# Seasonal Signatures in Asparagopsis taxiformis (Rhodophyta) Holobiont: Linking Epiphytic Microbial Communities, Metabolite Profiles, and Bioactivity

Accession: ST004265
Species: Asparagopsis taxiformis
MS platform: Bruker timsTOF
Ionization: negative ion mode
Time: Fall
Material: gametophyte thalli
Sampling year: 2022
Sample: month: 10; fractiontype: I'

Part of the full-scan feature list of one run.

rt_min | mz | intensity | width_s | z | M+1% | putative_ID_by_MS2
10.24 | 441.2632 | 3.9e3 | 44 | 1 | 34 |
10.24 | 453.3956 | 3.8e3 | 13 | - | - |
10.24 | 328.2867 | 3.0e3 | 11 | - | - |
10.24 | 707.4891 | 2.9e3 | 9 | - | - |
10.27 | 491.1824 | 2.3e4 | 15 | 1 | 28 |
10.27 | 456.8717 | 5.1e3 | 9 | 2 | 65 |
10.27 | 365.2656 | 3.7e3 | 47 | - | - |
10.27 | 452.2948 | 3.1e3 | 116 | - | - |
10.30 | 311.2965 | 1.3e4 | 8 | - | - |
10.30 | 216.8332 | 5.1e3 | 75 | - | - |
10.30 | 670.5095 | 4.4e3 | 6 | - | - |
10.30 | 118.9184 | 4.0e3 | 122 | - | - |
10.30 | 351.2034 | 3.9e3 | 124 | - | - |
10.30 | 465.3078 | 2.7e3 | 35 | - | - |
10.30 | 540.2721 | 2.7e3 | 33 | - | - |
10.37 | 389.3097 | 1.4e5 | 66 | 1 | 28 |
10.37 | 375.2940 | 8.9e4 | 75 | 1 | 28 |
10.37 | 851.4894 | 5.7e3 | 11 | 1 | 50 |
10.37 | 733.5078 | 3.6e3 | 13 | - | - |
10.37 | 887.4653 | 3.2e3 | 11 | - | - |
10.40 | 821.5455 | 1.9e4 | 8 | 1 | 59 |
10.40 | 367.3587 | 1.7e4 | 15 | 1 | 27 |
10.40 | 459.3269 | 1.4e4 | 8 | 1 | 37 |
10.40 | 897.4953 | 4.2e3 | 11 | 1 | 45 |
10.40 | 889.4636 | 4.0e3 | 11 | 1 | 49 |
10.43 | 809.5418 | 4.0e3 | 20 | 1 | 59 |
10.43 | 214.8353 | 3.2e3 | 70 | - | - |
10.46 | 329.2887 | 9.9e4 | 46 | 1 | 26 |
10.46 | 607.4221 | 9.7e3 | 7 | - | - |
10.46 | 621.4372 | 7.3e3 | 7 | - | - |
10.49 | 686.3091 | 1.1e5 | 14 | 1 | 31 |
10.49 | 700.3246 | 4.0e4 | 14 | 1 | 30 |
10.49 | 297.2804 | 1.9e4 | 7 | - | - |
10.49 | 676.2781 | 6.7e3 | 18 | 1 | 35 |
10.49 | 182.9889 | 4.1e3 | 146 | - | - |
10.49 | 218.8312 | 3.5e3 | 53 | - | - |
10.52 | 871.5575 | 6.0e3 | 11 | 1 | 57 |
10.52 | 885.5736 | 5.5e3 | 9 | 1 | 60 |
10.52 | 931.4571 | 4.6e3 | 7 | 1 | 45 |
10.55 | 927.4696 | 4.1e3 | 13 | 1 | 45 |
10.61 | 745.5106 | 2.7e4 | 11 | 1 | 45 |
10.61 | 759.5263 | 2.2e4 | 11 | 1 | 45 |
10.61 | 668.3187 | 1.7e4 | 11 | 1 | 29 |
10.61 | 735.4822 | 7.3e3 | 13 | 1 | 42 |
10.61 | 682.3334 | 7.1e3 | 11 | 1 | 27 |
10.61 | 331.2874 | 5.7e3 | 64 | - | - |
10.61 | 961.6101 | 5.4e3 | 13 | 1 | 58 |
10.61 | 975.6268 | 4.4e3 | 13 | 1 | 55 |
10.61 | 564.4642 | 3.9e3 | 9 | - | - |
10.61 | 699.5054 | 3.7e3 | 11 | - | - |
10.61 | 907.3850 | 2.8e3 | 9 | - | - |
10.64 | 570.5104 | 6.6e3 | 13 | 1 | 39 |
10.64 | 832.3239 | 5.4e3 | 28 | 1 | 41 |
10.64 | 606.4874 | 3.7e3 | 13 | - | - |
10.64 | 616.5159 | 2.8e3 | 9 | - | - |
10.67 | 831.6755 | 1.0e4 | 76 | 1 | 67 |
10.67 | 818.3084 | 5.4e3 | 29 | 1 | 40 |
10.67 | 403.3252 | 3.7e3 | 83 | - | - |
10.67 | 365.2851 | 3.6e3 | 13 | - | - |
10.67 | 734.3103 | 3.0e3 | 11 | - | - |
10.70 | 112.9858 | 2.5e4 | 73 | - | - |
10.70 | 663.4885 | 7.2e3 | 88 | 1 | 55 |
10.70 | 720.2951 | 5.8e3 | 13 | 1 | 26 |
10.70 | 509.4586 | 5.1e3 | 13 | 1 | 34 |
10.70 | 659.4921 | 3.7e3 | 13 | - | - |
10.70 | 460.3310 | 2.8e3 | 9 | - | - |
10.73 | 519.3912 | 3.3e5 | 108 | 1 | 38 |
10.73 | 126.9051 | 2.0e5 | 117 | - | - |
10.73 | 687.5790 | 1.5e5 | 72 | 1 | 54 |
10.73 | 617.4828 | 8.4e4 | 78 | 1 | 52 |
10.73 | 475.3865 | 2.5e4 | 68 | 1 | 26 |
10.73 | 326.2707 | 2.0e4 | 9 | 1 | 21 |
10.73 | 450.2967 | 2.0e4 | 110 | - | - |
10.73 | 580.3602 | 1.4e4 | 78 | - | - |
10.73 | 547.4226 | 7.3e3 | 85 | 1 | 50 |
10.73 | 736.2889 | 5.8e3 | 11 | - | - |
10.73 | 409.3116 | 5.3e3 | 9 | - | - |
10.73 | 344.2810 | 4.3e3 | 15 | - | - |
10.73 | 282.2804 | 4.2e3 | 11 | - | - |
10.73 | 595.4573 | 4.2e3 | 13 | 1 | 45 |
10.73 | 671.4914 | 3.6e3 | 19 | 1 | 51 |
10.73 | 172.9108 | 2.7e3 | 86 | - | - |
10.76 | 423.4212 | 3.6e4 | 31 | 1 | 29 |
10.76 | 769.5477 | 3.1e4 | 13 | 1 | 48 |
10.76 | 785.6701 | 2.6e4 | 66 | 1 | 66 |
10.76 | 535.4080 | 1.7e4 | 61 | 1 | 29 |
10.76 | 715.6099 | 8.2e3 | 74 | 1 | 55 |
10.76 | 759.6181 | 3.7e3 | 64 | 1 | 66 |
10.76 | 126.9221 | 2.6e3 | 94 | - | - |
10.79 | 721.5025 | 2.2e4 | 9 | 1 | 40 |
10.79 | 162.9826 | 9.6e3 | 8 | - | - |
10.79 | 655.3063 | 7.9e3 | 9 | - | - |
10.79 | 395.3899 | 6.2e3 | 23 | 1 | 26 |
10.79 | 161.1006 | 6.1e3 | 55 | - | - |
10.79 | 417.3409 | 4.6e3 | 78 | - | - |
10.79 | 607.4576 | 3.2e3 | 17 | - | - |
10.79 | 501.4168 | 3.1e3 | 61 | - | - |
10.82 | 771.5272 | 3.2e4 | 11 | 1 | 41 |
10.82 | 747.5187 | 2.6e4 | 9 | 1 | 44 |
10.82 | 785.5426 | 2.4e4 | 11 | 1 | 56 |
10.82 | 935.4060 | 8.6e3 | 9 | 1 | 52 |
10.82 | 933.4041 | 6.1e3 | 11 | 1 | 42 |
10.82 | 931.4215 | 5.0e3 | 13 | 1 | 54 |
10.82 | 947.4147 | 3.2e3 | 11 | 1 | 63 |
10.86 | 761.4977 | 9.5e3 | 11 | 1 | 52 |
10.86 | 725.5202 | 4.6e3 | 11 | 1 | 63 |
10.86 | 909.3912 | 4.0e3 | 9 | - | - |
10.86 | 288.7789 | 2.8e3 | 44 | - | - |
10.89 | 621.4382 | 1.5e5 | 8 | 1 | 38 |
10.89 | 336.3280 | 1.3e5 | 8 | 1 | 23 |
10.89 | 635.4537 | 1.0e5 | 8 | 1 | 40 |
10.89 | 611.4090 | 3.5e4 | 8 | 1 | 42 |
10.89 | 641.5737 | 2.7e4 | 46 | 1 | 55 |
10.89 | 396.3491 | 1.6e4 | 8 | - | - |
10.89 | 575.4324 | 1.2e4 | 8 | - | - |
10.89 | 762.5811 | 4.7e3 | 64 | 1 | 57 |
10.89 | 614.5372 | 3.6e3 | 13 | - | - |
10.92 | 239.0781 | 3.1e4 | 87 | 1 | 16 |
10.92 | 654.3035 | 3.1e4 | 8 | - | - |
10.92 | 484.3067 | 2.1e4 | 8 | - | - |
10.92 | 875.5924 | 1.0e4 | 8 | - | - |
10.92 | 979.4657 | 8.6e3 | 30 | 1 | 52 |
10.92 | 993.4809 | 6.5e3 | 32 | 1 | 47 |
10.92 | 221.0675 | 4.0e3 | 75 | - | - |
10.92 | 969.4358 | 3.7e3 | 28 | 1 | 45 |
10.92 | 299.0450 | 3.5e3 | 85 | - | - |
10.92 | 357.3200 | 3.0e3 | 45 | - | - |
10.92 | 443.1416 | 2.7e3 | 65 | - | - |
10.95 | 312.2916 | 2.0e5 | 16 | 1 | 21 |
10.95 | 509.3624 | 1.5e5 | 39 | 1 | 36 |
10.95 | 694.2713 | 1.3e5 | 13 | 1 | 28 |
10.95 | 701.5946 | 7.3e4 | 54 | 1 | 52 |
10.95 | 677.5504 | 7.2e4 | 25 | 1 | 51 |
10.95 | 587.3400 | 3.0e4 | 53 | 1 | 38 |
10.95 | 653.4598 | 2.0e4 | 29 | 1 | 53 |
10.95 | 443.2428 | 1.2e4 | 85 | 1 | 31 |
10.95 | 598.2760 | 1.1e4 | 17 | 1 | 34 |
10.95 | 821.6468 | 7.7e3 | 24 | 1 | 59 |
10.95 | 611.3302 | 7.5e3 | 65 | 1 | 50 |
10.95 | 705.5801 | 6.2e3 | 34 | 1 | 47 |
10.95 | 569.3292 | 5.9e3 | 19 | 1 | 36 |
10.95 | 729.6262 | 4.5e3 | 51 | 1 | 56 |
10.95 | 867.5396 | 4.1e3 | 29 | - | - |
10.95 | 866.5377 | 4.0e3 | 41 | - | - |
10.95 | 696.6159 | 3.9e3 | 15 | 1 | 50 |
10.95 | 638.2883 | 3.7e3 | 15 | - | - |
10.95 | 881.5493 | 3.4e3 | 8 | - | - |
10.95 | 537.3936 | 3.3e3 | 51 | 1 | 41 |
10.95 | 732.5916 | 3.3e3 | 13 | 1 | 55 |
10.95 | 253.0936 | 3.1e3 | 57 | - | - |
10.95 | 539.3269 | 2.9e3 | 69 | 1 | 50 |
10.95 | 755.5293 | 2.9e3 | 34 | 1 | 55 |
10.95 | 515.2820 | 2.8e3 | 69 | - | - |
10.95 | 742.6213 | 2.6e3 | 15 | 1 | 58 |
10.98 | 718.3156 | 7.5e5 | 16 | 1 | 32 |
10.98 | 704.3001 | 7.0e5 | 16 | 1 | 31 |
10.98 | 473.3856 | 2.2e5 | 70 | 1 | 37 |
10.98 | 533.3525 | 4.9e4 | 54 | 1 | 41 |
10.98 | 423.0279 | 3.6e4 | 15 | 1 | 13 |
10.98 | 593.3745 | 1.8e4 | 54 | 1 | 45 |
10.98 | 551.3632 | 1.8e4 | 52 | 1 | 41 |
10.98 | 409.0123 | 1.5e4 | 16 | 1 | 14 |
10.98 | 552.4642 | 7.3e3 | 9 | 1 | 37 |
10.98 | 899.4761 | 7.0e3 | 9 | 1 | 41 |
10.98 | 597.3687 | 6.0e3 | 54 | 1 | 48 |
10.98 | 578.2693 | 4.6e3 | 17 | - | - |
10.98 | 945.4800 | 4.5e3 | 11 | 1 | 55 |
10.98 | 621.4772 | 3.9e3 | 27 | 1 | 46 |
10.98 | 419.1517 | 3.6e3 | 90 | - | - |
10.98 | 856.5091 | 3.3e3 | 33 | 1 | 72 |
10.98 | 172.8432 | 3.3e3 | 80 | - | - |
10.98 | 485.2717 | 2.9e3 | 79 | - | - |
10.98 | 788.6729 | 2.8e3 | 64 | - | - |
10.98 | 719.5518 | 2.8e3 | 23 | 1 | 53 |
11.01 | 533.4068 | 1.3e5 | 59 | 1 | 40 |
11.01 | 365.1645 | 1.4e4 | 79 | 1 | 31 |
11.01 | 677.4497 | 8.0e3 | 47 | 1 | 58 |
11.01 | 761.5790 | 6.7e3 | 68 | - | - |
11.01 | 723.4550 | 5.2e3 | 78 | 1 | 53 |
11.01 | 509.2619 | 4.5e3 | 118 | - | - |
11.01 | 704.5738 | 4.5e3 | 19 | - | - |
11.01 | 127.0015 | 3.6e3 | 43 | - | - |
11.01 | 855.4632 | 3.2e3 | 9 | - | - |
11.01 | 328.2863 | 3.1e3 | 14 | - | - |
11.01 | 452.0182 | 2.9e3 | 9 | - | - |
11.04 | 821.5425 | 4.4e5 | 11 | 1 | 51 |
11.04 | 835.5583 | 3.2e5 | 11 | 1 | 53 |
11.04 | 811.5135 | 7.7e4 | 11 | 1 | 49 |
11.04 | 449.2949 | 5.3e4 | 110 | - | - |
11.04 | 775.5377 | 3.1e4 | 11 | 1 | 50 |
11.04 | 579.3580 | 3.0e4 | 81 | - | - |
11.04 | 668.3189 | 1.3e4 | 10 | 1 | 32 |
11.04 | 662.3283 | 9.3e3 | 9 | 1 | 33 |
11.04 | 581.3585 | 5.7e3 | 81 | 1 | 36 |
11.04 | 549.3841 | 4.6e3 | 74 | 1 | 47 |
11.04 | 525.3111 | 3.9e3 | 79 | 1 | 49 |
11.04 | 903.4503 | 3.5e3 | 12 | 1 | 60 |
11.04 | 857.4621 | 3.0e3 | 11 | - | - |
11.08 | 648.3125 | 1.6e4 | 10 | 1 | 36 |
11.08 | 306.2000 | 1.0e4 | 92 | - | - |
11.08 | 682.3345 | 4.5e3 | 12 | - | - |
11.08 | 307.1960 | 4.2e3 | 71 | - | - |
11.08 | 735.5267 | 3.5e3 | 49 | 1 | 58 |
11.10 | 311.2961 | 5.0e4 | 8 | - | - |
11.13 | 380.7145 | 1.0e4 | 45 | - | - |
11.13 | 100.9337 | 3.1e3 | 127 | - | - |
11.13 | 479.3054 | 3.1e3 | 59 | - | - |
11.13 | 614.3592 | 2.9e3 | 31 | 1 | 63 |
11.15 | 983.4149 | 1.6e4 | 11 | 1 | 55 |
11.15 | 997.4312 | 1.1e4 | 11 | 1 | 46 |
11.15 | 564.3442 | 5.0e3 | 5 | - | - |
11.15 | 451.4526 | 3.1e3 | 44 | - | - |
11.17 | 337.3114 | 1.3e4 | 6 | 1 | 25 |
11.17 | 973.3864 | 7.8e3 | 12 | 1 | 46 |
11.17 | 937.4104 | 4.8e3 | 11 | 1 | 54 |
11.20 | 434.3089 | 1.6e4 | 6 | 1 | 23 |
11.25 | 847.5575 | 2.8e3 | 11 | - | - |
11.34 | 353.3431 | 7.6e4 | 12 | 1 | 28 |
11.36 | 282.2808 | 3.6e4 | 9 | 1 | 18 |
11.36 | 672.2743 | 6.8e3 | 10 | 1 | 34 |
11.36 | 326.2706 | 2.7e3 | 9 | - | - |
11.38 | 686.3093 | 1.7e5 | 10 | 1 | 30 |
11.38 | 516.2887 | 6.0e3 | 12 | 1 | 29 |
11.38 | 476.2768 | 2.6e3 | 12 | - | - |
11.41 | 700.3252 | 5.3e4 | 11 | 1 | 32 |
11.41 | 676.2800 | 1.3e4 | 11 | 1 | 30 |
11.41 | 640.3034 | 3.9e3 | 11 | - | - |
11.57 | 997.6116 | 4.8e3 | 10 | 1 | 58 |
11.57 | 983.5960 | 3.8e3 | 9 | 1 | 61 |
11.62 | 566.4793 | 3.4e3 | 12 | - | - |
11.64 | 154.9476 | 4.5e3 | 41 | - | - |
11.68 | 238.9126 | 1.9e4 | 14 | - | - |
11.68 | 237.9164 | 6.3e3 | 12 | - | - |
11.68 | 178.9452 | 5.1e3 | 13 | - | - |
11.68 | 376.8565 | 5.1e3 | 12 | - | - |
11.68 | 378.8526 | 4.0e3 | 10 | - | - |
11.68 | 172.9582 | 3.5e3 | 45 | - | - |
11.70 | 236.9166 | 3.7e4 | 14 | - | - |
11.70 | 318.8854 | 4.8e3 | 10 | - | - |
11.72 | 240.9086 | 4.7e3 | 13 | - | - |
11.72 | 184.8638 | 3.7e3 | 17 | - | - |
11.72 | 180.9410 | 3.6e3 | 12 | - | - |
11.72 | 239.9119 | 2.7e3 | 13 | - | - |
11.73 | 134.8949 | 5.1e3 | 22 | - | - |
11.75 | 276.8752 | 3.8e3 | 13 | - | - |
11.78 | 176.9496 | 3.5e3 | 18 | - | - |
11.85 | 246.8989 | 4.5e3 | 19 | - | - |
11.87 | 352.8630 | 5.2e3 | 27 | - | - |
11.87 | 286.8912 | 3.7e3 | 23 | - | - |
11.95 | 392.8572 | 4.1e3 | 26 | - | - |
11.97 | 118.9519 | 5.2e3 | 18 | - | - |
12.09 | 350.8708 | 5.3e3 | 44 | - | - |
12.11 | 116.9287 | 4.7e4 | 49 | - | - |
12.11 | 824.7262 | 7.2e3 | 24 | - | - |
12.11 | 416.8427 | 5.8e3 | 39 | - | - |
12.11 | 434.8548 | 3.5e3 | 49 | - | - |
12.13 | 334.8969 | 3.4e4 | 38 | - | - |
12.13 | 930.6909 | 3.0e3 | 26 | - | - |
12.15 | 665.7812 | 4.8e3 | 21 | - | - |
12.15 | 417.8616 | 4.0e3 | 33 | - | - |
12.15 | 640.7828 | 4.0e3 | 25 | 1 | 49 |
12.15 | 673.7677 | 2.7e3 | 24 | - | - |
12.17 | 400.8689 | 4.4e4 | 31 | - | - |
12.17 | 294.9045 | 2.7e4 | 39 | 1 | 5 |
12.17 | 206.9504 | 1.4e4 | 48 | - | - |
12.17 | 367.8834 | 1.2e4 | 24 | 1 | 18 |
12.17 | 632.7953 | 5.2e3 | 21 | - | - |
12.17 | 546.8258 | 5.1e3 | 30 | - | - |
12.17 | 310.8782 | 3.7e3 | 48 | - | - |
12.17 | 416.8998 | 3.4e3 | 33 | - | - |
12.17 | 587.8003 | 3.4e3 | 22 | - | - |
12.17 | 114.9345 | 3.0e3 | 48 | - | - |
12.17 | 355.8741 | 2.9e3 | 27 | - | - |
12.17 | 738.7590 | 2.9e3 | 21 | - | - |
12.19 | 188.9397 | 3.5e4 | 49 | - | - |
12.19 | 440.8612 | 1.7e4 | 32 | - | - |
12.19 | 100.9858 | 1.6e4 | 42 | - | - |
12.19 | 612.7985 | 1.3e4 | 25 | - | - |
12.19 | 312.9149 | 1.2e4 | 42 | - | - |
12.19 | 506.8334 | 1.1e4 | 30 | - | - |
12.19 | 579.8131 | 5.6e3 | 23 | - | - |
12.19 | 559.8163 | 4.0e3 | 25 | - | - |
12.19 | 375.8708 | 3.9e3 | 30 | - | - |
12.19 | 620.7856 | 2.9e3 | 22 | - | - |
12.21 | 117.9288 | 5.9e3 | 48 | - | - |
12.21 | 718.7622 | 5.7e3 | 23 | - | - |
12.21 | 408.8564 | 5.1e3 | 23 | - | - |
12.21 | 685.7774 | 4.0e3 | 21 | - | - |
12.22 | 347.8872 | 1.2e4 | 25 | - | - |
12.22 | 162.9604 | 4.0e3 | 53 | - | - |
12.22 | 401.8711 | 3.6e3 | 32 | - | - |
12.22 | 522.8072 | 2.7e3 | 35 | - | - |
12.22 | 628.7723 | 2.6e3 | 32 | - | - |
12.24 | 456.8354 | 4.5e3 | 34 | - | - |
12.24 | 384.8769 | 4.1e3 | 33 | - | - |
12.27 | 228.9323 | 2.4e4 | 47 | - | - |
12.27 | 122.9677 | 9.6e3 | 48 | - | - |
12.27 | 140.9785 | 4.0e3 | 47 | - | - |
12.27 | 376.9073 | 3.9e3 | 43 | - | - |
12.29 | 144.9757 | 2.1e4 | 40 | - | - |
12.29 | 194.9062 | 1.6e4 | 71 | - | - |
12.38 | 310.9358 | 3.0e3 | 40 | - | - |
12.39 | 272.8840 | 2.7e3 | 65 | - | - |
12.41 | 195.9062 | 3.0e3 | 61 | - | - |
12.41 | 370.8733 | 2.9e3 | 43 | - | - |
12.55 | 264.9089 | 3.1e3 | 51 | - | - |
13.10 | 217.0034 | 3.6e3 | 50 | - | - |
13.39 | 141.0171 | 4.9e3 | 119 | - | - |
13.63 | 294.9042 | 1.2e4 | 41 | - | - |
13.63 | 434.8459 | 3.0e3 | 35 | - | - |
13.65 | 394.8514 | 4.1e3 | 48 | - | - |
13.66 | 400.8685 | 1.1e4 | 35 | - | - |
13.66 | 144.9648 | 3.9e3 | 13 | - | - |
13.70 | 301.0525 | 4.7e3 | 8 | - | - |
13.70 | 299.0449 | 2.8e3 | 14 | - | - |
13.72 | 239.0780 | 3.1e4 | 9 | 1 | 19 |
13.72 | 334.8967 | 1.4e4 | 37 | - | - |
13.72 | 261.0602 | 7.9e3 | 8 | - | - |
13.72 | 221.0672 | 4.7e3 | 9 | - | - |
13.74 | 293.1763 | 6.5e4 | 6 | 1 | 18 | C17H25O4-
13.74 | 236.1056 | 1.9e4 | 6 | 1 | 19 |
13.74 | 221.1548 | 1.2e4 | 6 | - | - |
13.74 | 315.1582 | 5.3e3 | 5 | - | - |
13.77 | 220.1472 | 8.4e3 | 7 | - | - |
13.77 | 140.9784 | 3.5e3 | 42 | - | - |
13.77 | 355.1505 | 2.8e3 | 5 | - | - |
13.79 | 310.8781 | 3.4e3 | 37 | - | - |
13.80 | 328.8803 | 4.9e3 | 48 | - | - |
13.80 | 222.9152 | 4.8e3 | 58 | - | - |
13.80 | 440.8607 | 4.4e3 | 34 | - | - |
13.80 | 416.8424 | 3.5e3 | 32 | - | - |
13.84 | 350.8710 | 4.0e3 | 40 | - | - |
13.84 | 506.8325 | 2.8e3 | 35 | - | - |
13.85 | 188.9396 | 2.7e4 | 47 | - | - |
13.87 | 204.9136 | 5.0e3 | 43 | - | - |
13.87 | 244.9062 | 3.3e3 | 41 | - | - |
13.91 | 277.1845 | 8.7e3 | 6 | 1 | 18 |
13.91 | 209.1552 | 2.8e3 | 5 | - | - |
13.91 | 352.8635 | 2.6e3 | 50 | - | - |
13.94 | 235.1219 | 1.4e4 | 5 | - | - |
13.94 | 221.1550 | 9.2e3 | 5 | - | - |
13.94 | 292.1923 | 5.2e3 | 7 | - | - |
13.94 | 265.1485 | 3.0e3 | 4 | - | - |
13.98 | 291.2007 | 5.9e3 | 7 | - | - |
13.98 | 206.1558 | 2.8e3 | 6 | - | - |
14.00 | 311.1694 | 4.0e3 | 6 | - | - |
14.05 | 305.2161 | 3.1e3 | 8 | - | - |
14.06 | 325.1850 | 3.2e3 | 6 | - | - |
14.22 | 473.2827 | 3.3e3 | 5 | - | - |
14.32 | 199.1704 | 3.6e3 | 6 | - | - |
14.32 | 429.2477 | 3.0e3 | 44 | - | - |
14.34 | 112.9857 | 4.4e3 | 77 | - | - |
14.42 | 365.1645 | 8.4e3 | 34 | - | - |
14.42 | 225.1864 | 3.1e3 | 5 | - | - |
14.44 | 407.2659 | 2.4e4 | 38 | 1 | 31 |
14.44 | 305.1979 | 1.8e4 | 34 | 1 | 24 |
14.44 | 329.2887 | 1.8e4 | 41 | - | - |
14.44 | 184.8637 | 3.8e3 | 34 | - | - |
14.46 | 389.3096 | 1.1e4 | 33 | 1 | 28 |
14.46 | 467.2869 | 5.2e3 | 33 | 1 | 39 |
14.48 | 473.3855 | 1.1e4 | 31 | 1 | 38 |
14.48 | 533.4067 | 4.7e3 | 32 | - | - |
14.48 | 444.2449 | 3.2e3 | 29 | - | - |
14.49 | 445.2401 | 4.3e3 | 27 | - | - |
14.49 | 533.3523 | 3.0e3 | 35 | 1 | 50 |
14.49 | 519.3911 | 2.6e3 | 26 | - | - |
14.53 | 509.3624 | 6.3e3 | 28 | - | - |
14.53 | 330.2916 | 5.4e3 | 39 | - | - |
14.54 | 443.2425 | 9.1e3 | 28 | - | - |
14.56 | 172.9581 | 2.6e3 | 38 | - | - |
14.60 | 511.3601 | 3.1e3 | 28 | - | - |
14.65 | 205.1600 | 4.1e4 | 8 | 1 | 16 |
14.65 | 239.2017 | 3.5e3 | 6 | - | - |
14.76 | 227.2020 | 1.9e4 | 6 | 1 | 19 |
